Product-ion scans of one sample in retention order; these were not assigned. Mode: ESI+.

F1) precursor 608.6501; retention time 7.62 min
mz,relative abundance
573.485,1.00
341.306,0.87
339.289,0.68
313.272,0.59
496.272,0.57
552.323,0.38
311.259,0.28
309.243,0.18
233.188,0.18
261.225,0.17
591.495,0.16
440.208,0.15
337.270,0.13
335.258,0.10
326.303,0.10
551.346,0.10
384.144,0.09
590.576,0.09
310.309,0.09
354.327,0.09
495.261,0.09
285.245,0.08
575.510,0.06
243.211,0.06
283.263,0.06
591.527,0.06
215.184,0.05
149.133,0.05

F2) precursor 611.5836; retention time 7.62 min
mz,relative abundance
576.503,1.00
340.293,0.79
339.289,0.73
311.258,0.71
312.262,0.70
594.515,0.16
313.275,0.09
314.278,0.08
338.278,0.07
337.274,0.06
575.502,0.05
135.118,0.03

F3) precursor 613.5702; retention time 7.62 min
mz,relative abundance
578.513,1.00
341.296,0.29
340.294,0.26
313.265,0.25
312.263,0.23
342.298,0.16
314.268,0.15
596.523,0.11
311.258,0.11
339.288,0.10
576.505,0.08
577.509,0.05

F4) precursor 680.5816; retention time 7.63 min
mz,relative abundance
663.450,1.00
607.389,0.61
551.328,0.40
495.266,0.29
439.205,0.10
383.141,0.03

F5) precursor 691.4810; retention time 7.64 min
mz,relative abundance
691.490,1.00
631.462,0.57
321.212,0.30
293.181,0.19
576.502,0.13
319.198,0.08
339.221,0.08
311.198,0.05
377.233,0.05
576.545,0.04
593.543,0.04
375.222,0.03
574.556,0.03
550.481,0.03
295.193,0.02
575.441,0.02
571.451,0.02
184.074,0.02

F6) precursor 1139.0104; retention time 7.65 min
mz,relative abundance
584.525,1.00
549.486,0.77
313.274,0.60
537.487,0.59
572.521,0.56
311.256,0.17
299.260,0.14
567.500,0.14
652.638,0.11
1138.996,0.10
555.492,0.10
1120.751,0.09
958.702,0.08
1120.784,0.07
651.631,0.07
285.240,0.06
807.591,0.06
327.290,0.06
796.636,0.04
1120.810,0.04
634.618,0.04
184.074,0.03
840.679,0.03

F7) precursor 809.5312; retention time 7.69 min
mz,relative abundance
615.495,1.00
217.019,0.31
184.073,0.10
750.514,0.06
791.656,0.04
626.521,0.03
750.593,0.03

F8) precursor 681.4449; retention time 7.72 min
mz,relative abundance
664.452,1.00
608.391,0.57
552.330,0.35
496.268,0.23
495.264,0.15
551.327,0.15
607.389,0.12
440.206,0.07
663.453,0.06
439.202,0.05

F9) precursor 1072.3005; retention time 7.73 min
mz,relative abundance
1072.302,1.00
371.101,0.17
355.068,0.16
429.091,0.10
445.121,0.09
1037.272,0.07
341.017,0.06
503.109,0.05
281.053,0.05
519.131,0.04
1037.321,0.03
415.026,0.02
577.158,0.02
1068.863,0.01
223.062,0.01
415.048,0.01
221.084,0.01
577.124,0.01
267.002,0.01
409.466,0.01
1021.244,0.01
297.070,0.01
359.026,0.01
836.629,0.01
667.176,0.01
267.014,0.01

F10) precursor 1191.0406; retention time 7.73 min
mz,relative abundance
610.538,1.00
598.538,0.56
575.498,0.48
563.501,0.28
339.288,0.28
313.274,0.23
1191.041,0.22
311.258,0.12
636.557,0.07
593.509,0.07
337.273,0.06
581.507,0.05
325.271,0.05
327.289,0.05
299.258,0.04

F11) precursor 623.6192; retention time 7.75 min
mz,relative abundance
623.617,1.00
59.063,0.35
565.565,0.15
313.273,0.04
314.277,0.04
588.506,0.03
310.309,0.02
621.623,0.02
282.278,0.02
606.522,0.01
327.337,0.01
299.306,0.01

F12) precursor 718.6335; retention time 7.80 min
mz,relative abundance
718.633,1.00
100.113,0.29
577.517,0.16
603.535,0.12
495.269,0.05
184.072,0.05
658.480,0.04
607.398,0.02
524.567,0.02
83.087,0.02
551.323,0.01
601.583,0.01
524.594,0.01
551.345,0.01
327.290,0.01
319.203,0.01

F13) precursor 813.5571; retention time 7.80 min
mz,relative abundance
184.074,1.00
195.036,0.29
813.552,0.04
795.673,0.03

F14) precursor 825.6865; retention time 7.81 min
mz,relative abundance
825.677,1.00
684.599,0.28
184.073,0.26
766.546,0.09
642.549,0.05
195.037,0.03
807.680,0.03
631.522,0.02
683.591,0.01
630.527,0.01
587.546,0.01
822.982,0.01
620.574,0.01
641.544,0.01
146.982,0.01

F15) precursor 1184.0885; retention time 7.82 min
mz,relative abundance
603.497,1.00
565.567,0.72
615.494,0.06

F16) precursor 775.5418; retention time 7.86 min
mz,relative abundance
184.073,1.00
195.036,0.62
634.586,0.11
185.077,0.06
116.968,0.03

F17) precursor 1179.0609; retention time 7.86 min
mz,relative abundance
598.542,1.00
563.501,0.75
313.273,0.43
610.538,0.32
674.643,0.31
575.499,0.18
581.514,0.18
1160.802,0.17
325.274,0.16
327.294,0.12
551.496,0.11
311.260,0.10
656.641,0.09
339.289,0.09
998.776,0.08
603.486,0.06
814.683,0.05
837.655,0.04
614.564,0.04
299.259,0.04
692.671,0.04
875.144,0.04
1016.740,0.04
914.611,0.03
813.680,0.03
624.547,0.03

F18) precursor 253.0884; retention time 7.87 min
mz,relative abundance
195.037,1.00
116.968,0.69
59.063,0.41
253.090,0.10
134.979,0.06

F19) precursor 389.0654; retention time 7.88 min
mz,relative abundance
195.036,1.00
116.968,0.29
371.054,0.21
389.065,0.06
134.979,0.04

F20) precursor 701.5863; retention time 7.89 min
mz,relative abundance
184.073,1.00
619.488,0.71
59.063,0.56
701.594,0.49
684.593,0.43
653.452,0.42
427.335,0.34
159.129,0.15
684.510,0.11
339.285,0.08

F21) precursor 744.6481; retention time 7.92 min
mz,relative abundance
603.534,1.00
184.073,0.21
100.113,0.11
629.537,0.09
551.491,0.08
601.620,0.06
425.323,0.04

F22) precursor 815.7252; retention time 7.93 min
mz,relative abundance
184.074,1.00
185.077,0.33
186.077,0.11
797.676,0.07
813.065,0.04
125.000,0.03

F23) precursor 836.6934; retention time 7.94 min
mz,relative abundance
777.593,1.00
653.602,0.57
695.597,0.18
776.591,0.11
652.600,0.11
642.508,0.07
833.989,0.04

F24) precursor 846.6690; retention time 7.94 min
mz,relative abundance
788.615,1.00
184.073,0.16
661.610,0.12

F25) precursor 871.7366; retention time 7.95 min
mz,relative abundance
813.681,1.00
184.073,0.16
871.729,0.13

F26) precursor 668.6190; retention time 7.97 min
mz,relative abundance
668.614,1.00
100.113,0.41
385.275,0.30
608.471,0.04
295.195,0.03
547.456,0.03
650.639,0.02
83.087,0.02
266.286,0.02
651.530,0.02
339.291,0.02

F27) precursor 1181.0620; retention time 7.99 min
mz,relative abundance
612.556,1.00
577.520,0.63
551.504,0.48
313.276,0.48
586.541,0.40
339.291,0.33
1181.062,0.20
595.531,0.19
569.515,0.08

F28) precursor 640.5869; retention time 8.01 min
mz,relative abundance
640.582,1.00
605.539,0.71
340.293,0.42
341.296,0.28
339.289,0.21
623.550,0.07

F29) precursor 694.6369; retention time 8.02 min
mz,relative abundance
694.632,1.00
100.113,0.63
579.532,0.25
634.480,0.09
83.087,0.06
321.210,0.03
322.214,0.03

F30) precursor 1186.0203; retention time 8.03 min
mz,relative abundance
617.510,1.00
1186.016,0.38
591.495,0.37

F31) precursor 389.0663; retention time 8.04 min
mz,relative abundance
195.036,1.00
116.968,0.30
371.055,0.17
389.065,0.06
134.979,0.04

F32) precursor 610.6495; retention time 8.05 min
mz,relative abundance
575.503,1.00
339.288,0.55
311.258,0.46
313.275,0.16
593.501,0.08
341.303,0.08
337.270,0.07
593.593,0.05
270.242,0.04
577.518,0.04

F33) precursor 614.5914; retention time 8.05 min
mz,relative abundance
579.523,1.00
314.278,0.43
340.294,0.41
341.298,0.34
315.281,0.28
313.274,0.28
339.290,0.20
597.536,0.10
342.309,0.06
312.263,0.06
578.521,0.06
343.312,0.05
577.521,0.04
311.257,0.03

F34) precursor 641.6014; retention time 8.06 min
mz,relative abundance
606.543,1.00
341.296,0.50
340.293,0.46
342.299,0.28
339.290,0.18
624.555,0.12
605.537,0.05
604.537,0.05
603.531,0.04

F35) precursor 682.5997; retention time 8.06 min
mz,relative abundance
682.594,1.00
88.076,0.36
665.460,0.12
664.614,0.07
100.114,0.04
577.573,0.02
609.402,0.02
341.289,0.02
497.267,0.02
339.286,0.02
553.324,0.01
383.320,0.01
309.219,0.01
496.260,0.01
608.386,0.01
647.562,0.01

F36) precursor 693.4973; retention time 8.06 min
mz,relative abundance
693.498,1.00
633.474,0.30
321.210,0.16
576.572,0.05
578.520,0.04
377.238,0.04
295.193,0.03
293.180,0.03
339.223,0.02
594.583,0.02
236.237,0.02
573.446,0.01
369.226,0.01

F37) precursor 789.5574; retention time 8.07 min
mz,relative abundance
184.074,1.00
195.036,0.78
185.077,0.11
116.968,0.04

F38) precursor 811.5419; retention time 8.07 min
mz,relative abundance
617.511,1.00
793.672,0.47
217.016,0.41
752.589,0.40
811.539,0.39
184.073,0.29
631.624,0.18
628.597,0.15
628.534,0.10
752.538,0.08
262.252,0.07
752.509,0.07
606.555,0.03
263.253,0.03
185.078,0.03
613.605,0.03
649.626,0.03

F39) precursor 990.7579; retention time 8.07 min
mz,relative abundance
972.735,1.00
648.627,0.79
990.743,0.76
630.617,0.31
810.689,0.10
264.269,0.07
666.635,0.07
618.618,0.06
796.599,0.04
379.212,0.04

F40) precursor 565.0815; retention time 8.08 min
mz,relative abundance
371.057,1.00
195.037,0.27
329.008,0.12
565.082,0.07
310.998,0.05
353.043,0.03
268.953,0.03
116.968,0.03

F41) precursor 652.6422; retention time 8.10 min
mz,relative abundance
381.302,1.00
617.542,0.94
353.269,0.42
634.621,0.32
328.294,0.30
547.476,0.24
575.501,0.23
59.064,0.23
643.547,0.22
635.539,0.22
643.522,0.20
355.286,0.16
315.279,0.15
378.310,0.15
314.281,0.15
339.287,0.15
341.298,0.14
340.297,0.13
634.653,0.13
576.584,0.12
290.260,0.10
377.306,0.10
313.276,0.10
265.255,0.10
329.295,0.09
407.314,0.09
364.283,0.09
327.290,0.09

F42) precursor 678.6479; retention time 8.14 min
mz,relative abundance
678.650,1.00
661.567,0.13
59.063,0.12
340.294,0.07
643.576,0.06
643.550,0.05
378.308,0.05
379.311,0.05
602.587,0.05
579.588,0.05
661.520,0.04
198.084,0.03
197.083,0.03
660.626,0.02
339.297,0.02
262.256,0.02
184.074,0.02
377.309,0.02
563.491,0.02
601.501,0.02
341.291,0.01
339.282,0.01
661.461,0.01
356.223,0.01
353.299,0.01
189.172,0.01
660.686,0.01
303.280,0.01

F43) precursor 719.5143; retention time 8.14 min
mz,relative abundance
719.513,1.00
659.489,0.46
321.209,0.38
602.583,0.14
339.221,0.07
620.591,0.06
604.543,0.05
377.234,0.05
578.519,0.04
262.253,0.03
184.073,0.03
599.474,0.02
347.224,0.02
577.525,0.02
236.237,0.02
349.237,0.02
395.244,0.02
659.551,0.01

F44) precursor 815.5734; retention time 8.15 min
mz,relative abundance
184.074,1.00
195.037,0.82
815.565,0.11
185.077,0.05
116.969,0.04

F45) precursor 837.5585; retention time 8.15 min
mz,relative abundance
643.527,1.00
778.608,0.49
217.018,0.27
837.550,0.24
654.611,0.20

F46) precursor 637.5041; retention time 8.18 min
mz,relative abundance
339.291,1.00
603.537,0.87
602.524,0.61
314.279,0.36
313.268,0.27
602.508,0.26
620.552,0.21
341.304,0.18
619.606,0.17
337.268,0.13
603.502,0.12
340.288,0.11
337.282,0.11
340.303,0.11
272.246,0.10
342.308,0.09
338.275,0.09
311.255,0.09
522.460,0.08
59.064,0.07
364.296,0.07
619.580,0.06
619.647,0.06
233.190,0.06
109.114,0.05
411.482,0.05
365.303,0.05
367.319,0.03

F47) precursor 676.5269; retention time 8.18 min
mz,relative abundance
339.289,1.00
659.562,0.80
641.550,0.79
377.306,0.54
197.081,0.16
285.260,0.14
303.268,0.13
353.309,0.10
659.503,0.10
313.276,0.08
365.311,0.07
327.293,0.06
379.327,0.06
391.324,0.04
363.287,0.04
311.257,0.04
325.288,0.04
359.301,0.03

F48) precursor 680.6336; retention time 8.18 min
mz,relative abundance
663.455,1.00
59.063,0.73
607.394,0.35
551.326,0.30
495.267,0.26
593.596,0.12
60.065,0.06
439.206,0.06
662.648,0.05
310.315,0.03

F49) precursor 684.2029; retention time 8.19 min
mz,relative abundance
684.203,1.00
429.089,0.28
341.018,0.19
355.071,0.13
221.086,0.05
281.052,0.04
266.999,0.03
295.102,0.02
147.067,0.02
429.140,0.02
401.005,0.02
207.035,0.01
359.035,0.01
667.184,0.01
415.031,0.01

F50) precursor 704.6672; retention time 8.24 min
mz,relative abundance
704.667,1.00
184.073,0.33
59.063,0.14
111.093,0.05
628.591,0.05
605.593,0.04
185.079,0.03
563.507,0.03
687.572,0.02
310.332,0.02
112.093,0.02
687.534,0.01
628.615,0.01
313.274,0.01
405.323,0.01

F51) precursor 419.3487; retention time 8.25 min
mz,relative abundance
107.051,1.00
419.349,0.56
149.024,0.44
149.060,0.43
314.984,0.23
167.071,0.14
85.106,0.13
57.074,0.10
121.066,0.09
167.036,0.06
71.090,0.06
275.163,0.06
127.156,0.04
195.034,0.03

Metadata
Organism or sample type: Homo sapiens
Run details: method: positive mode QTOF; strain: HepG2; material: cultured liver cells
Data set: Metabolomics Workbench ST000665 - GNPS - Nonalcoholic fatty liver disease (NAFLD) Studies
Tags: Metabolomics Workbench, ST000665, MS analysis
